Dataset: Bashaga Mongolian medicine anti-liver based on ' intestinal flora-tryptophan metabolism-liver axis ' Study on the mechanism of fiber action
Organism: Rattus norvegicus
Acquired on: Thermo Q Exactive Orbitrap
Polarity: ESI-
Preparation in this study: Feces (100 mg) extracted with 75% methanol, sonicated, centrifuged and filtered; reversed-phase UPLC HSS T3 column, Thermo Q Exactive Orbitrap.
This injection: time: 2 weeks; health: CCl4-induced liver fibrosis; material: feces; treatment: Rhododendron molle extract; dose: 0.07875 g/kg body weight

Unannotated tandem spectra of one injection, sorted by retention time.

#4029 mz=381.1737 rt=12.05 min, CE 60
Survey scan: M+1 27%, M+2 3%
278.2874 6
246.2928 6
116.9272 87
115.9192 10
100.9248 5
99.9244 100

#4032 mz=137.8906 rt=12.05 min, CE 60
137.8906 7
101.9287 6
101.9226 22
100.9247 35
99.9245 100
93.0330 22
69.0767 4

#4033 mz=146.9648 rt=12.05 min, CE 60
61.9869 100

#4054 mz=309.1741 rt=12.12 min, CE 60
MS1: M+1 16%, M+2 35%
109.9234 1
96.9587 100
95.9508 19
80.9639 2
79.9559 42

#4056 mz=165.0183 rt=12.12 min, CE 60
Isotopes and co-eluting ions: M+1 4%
146.9146 18
89.9240 22
76.0490 18
66.0081 100
55.0377 12

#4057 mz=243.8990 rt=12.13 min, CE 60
119.9222 2
89.9241 1
61.9869 100

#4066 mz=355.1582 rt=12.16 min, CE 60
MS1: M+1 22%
308.2006 9
190.0785 8
116.9272 100
105.0670 7
99.9244 72
62.9316 6
61.9868 15

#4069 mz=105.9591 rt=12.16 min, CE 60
105.9591 100
84.3537 2
65.0130 4
57.8873 2
52.0517 2
50.6705 2

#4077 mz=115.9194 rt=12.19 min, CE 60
115.9194 12
100.9245 8
99.9244 100

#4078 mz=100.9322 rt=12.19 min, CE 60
100.9595 4
100.9322 7
100.9245 8
99.9244 100

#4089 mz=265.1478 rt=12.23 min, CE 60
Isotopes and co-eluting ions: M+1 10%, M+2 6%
116.9278 1
99.9248 2
96.9587 100
95.9507 4
84.9044 1
79.9560 19

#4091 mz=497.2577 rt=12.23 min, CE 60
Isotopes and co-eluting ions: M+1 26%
370.2048 12
278.0457 11
271.1137 12
233.7802 12
190.0812 13
116.9271 12
115.9193 15
99.9241 46
96.9587 58
79.9560 100
59.0175 9
56.9499 11
55.9107 10

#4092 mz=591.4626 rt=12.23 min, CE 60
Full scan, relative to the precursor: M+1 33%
515.3465 79
383.4677 64
319.0434 63
287.3133 59
216.0787 73
210.9686 68
78.9919 54
61.9868 100

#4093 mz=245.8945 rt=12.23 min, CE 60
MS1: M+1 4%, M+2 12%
121.9176 1
91.9193 2
63.9910 1
62.9839 1
61.9869 100

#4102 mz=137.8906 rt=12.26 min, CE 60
137.8907 9
101.9227 18
100.9243 39
99.9243 100
93.0329 18

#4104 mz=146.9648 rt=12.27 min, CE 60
61.9869 100

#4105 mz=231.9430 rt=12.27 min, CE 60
210.8042 1
205.0453 1
61.9869 100

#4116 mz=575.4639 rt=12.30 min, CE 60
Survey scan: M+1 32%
521.3723 4
463.9902 4
193.1273 3
187.1456 4
71.1008 3
61.9869 100

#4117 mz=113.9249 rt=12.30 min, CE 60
113.9250 21
97.9300 100

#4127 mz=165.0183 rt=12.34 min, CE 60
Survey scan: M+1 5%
133.7478 12
92.3431 17
91.4112 12
89.9238 14
78.4431 11
75.6022 13
66.0082 100

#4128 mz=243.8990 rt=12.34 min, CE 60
119.9228 1
89.9242 1
61.9869 100

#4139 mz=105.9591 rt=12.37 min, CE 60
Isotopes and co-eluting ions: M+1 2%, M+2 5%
105.9590 100
74.9331 1
65.0131 3
64.0048 1

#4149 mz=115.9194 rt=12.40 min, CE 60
115.9193 13
100.9245 8
99.9243 100

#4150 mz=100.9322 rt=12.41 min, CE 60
100.9595 5
100.9321 6
100.9245 9
99.9244 100

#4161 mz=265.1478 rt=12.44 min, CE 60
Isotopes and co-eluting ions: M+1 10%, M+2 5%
178.8492 1
143.0589 1
120.0845 1
99.9246 1
96.9586 100
95.9509 4
85.0212 1
79.9559 20

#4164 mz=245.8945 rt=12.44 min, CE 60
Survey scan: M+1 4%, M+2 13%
91.9198 2
63.9910 1
61.9869 100

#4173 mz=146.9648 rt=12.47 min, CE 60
61.9869 100

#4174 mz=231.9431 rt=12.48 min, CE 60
134.8932 1
61.9869 100

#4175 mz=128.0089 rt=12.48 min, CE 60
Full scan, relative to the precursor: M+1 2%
104.2232 51
99.9243 100
92.3414 73
88.2234 39
84.1771 40
79.2210 42
78.3121 41
76.9077 45
59.5553 45
54.3357 41

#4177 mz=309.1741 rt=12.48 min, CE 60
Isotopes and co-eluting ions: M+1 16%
299.7713 3
292.9406 4
123.8874 3
118.0831 3
96.9587 100
95.9508 14
79.9559 28
61.9867 3
